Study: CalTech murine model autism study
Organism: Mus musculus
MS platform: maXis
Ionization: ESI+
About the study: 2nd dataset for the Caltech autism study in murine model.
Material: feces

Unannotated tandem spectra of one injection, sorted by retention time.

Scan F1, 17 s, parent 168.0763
96.0657:50 109.0793:100 112.0842:41 122.0624:47 125.0331:48 125.0515:53 137.1117:50 140.0332:47 146.0079:53 149.0453:50 150.0554:88 150.0724:67 152.0108:42 158.0942:45

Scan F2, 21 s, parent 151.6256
82.0116:43 100.0755:48 108.0772:37 125.0573:43 128.0219:43 133.0108:76 134.0341:89 135.0312:65 141.1194:67 146.0262:100 149.0381:70

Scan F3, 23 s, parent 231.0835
100.0695:9 121.0903:7 132.0755:7 142.9637:7 146.0871:11 162.0173:6 169.0883:7 170.0974:8 190.9618:14 207.9629:7 212.1736:6 215.1349:6 229.1515:9 231.0821:100

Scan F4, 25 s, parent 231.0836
86.0619:6 97.0178:7 101.0632:10 113.9613:8 114.0628:11 132.1013:8 141.9497:8 159.9698:7 185.0787:7 193.1305:10 204.9790:10 211.9860:8 213.0764:8 231.0844:100

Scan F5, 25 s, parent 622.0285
182.0896:3 245.9363:3 247.9234:5 266.9275:3 274.9291:3 309.9571:3 373.9502:3 413.9640:5 474.2572:4 476.0000:3 482.1223:3 498.9889:3 540.0090:11 622.0254:100

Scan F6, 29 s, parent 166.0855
84.9605:31 102.9737:12 120.0816:100 121.0894:9 125.9822:10 138.9987:10 142.0382:19 147.0389:6 147.9157:6 148.0363:6 149.0422:7 154.0469:10 162.0097:8 166.0838:94

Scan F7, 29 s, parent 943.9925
232.9963:11 414.9675:8 498.5129:9 583.8724:7 641.3027:8 647.9810:8 652.5411:7 729.6139:7 748.5661:8 762.1740:7 768.1301:9 780.9644:7 884.0699:9 943.9945:100

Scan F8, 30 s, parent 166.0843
84.9613:13 103.0458:10 120.0808:100 121.0846:8 124.0517:16 134.0242:10 136.0012:14 142.0518:10 143.9843:12 145.9684:14 147.0133:9 149.0601:32 151.0468:12 166.0838:90

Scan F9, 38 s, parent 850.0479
224.0560:8 248.9143:8 370.9739:10 468.9823:7 525.8444:7 609.5181:9 644.0052:8 655.0263:7 675.9736:9 679.9641:7 807.9991:100 809.0048:34 822.1913:7 850.0461:35

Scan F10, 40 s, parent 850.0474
80.9475:9 210.9542:10 295.9359:9 388.0764:9 391.9365:9 429.9586:12 453.9361:9 484.7299:11 543.9697:11 679.5621:12 807.9438:15 808.0078:100 808.9975:23 850.0513:94

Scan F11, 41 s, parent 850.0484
183.9499:6 241.9480:6 248.9164:12 256.9850:6 471.9524:6 543.9514:9 563.9647:9 577.4890:8 631.4399:7 675.9666:20 680.4647:8 808.0001:100 809.0146:19 850.0490:34

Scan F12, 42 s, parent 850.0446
189.9451:10 254.9507:8 319.9382:9 523.9517:11 543.9625:12 544.0050:11 619.4188:8 648.5479:10 675.9789:10 723.2657:8 798.0328:9 807.9974:100 809.0032:16 850.0458:56
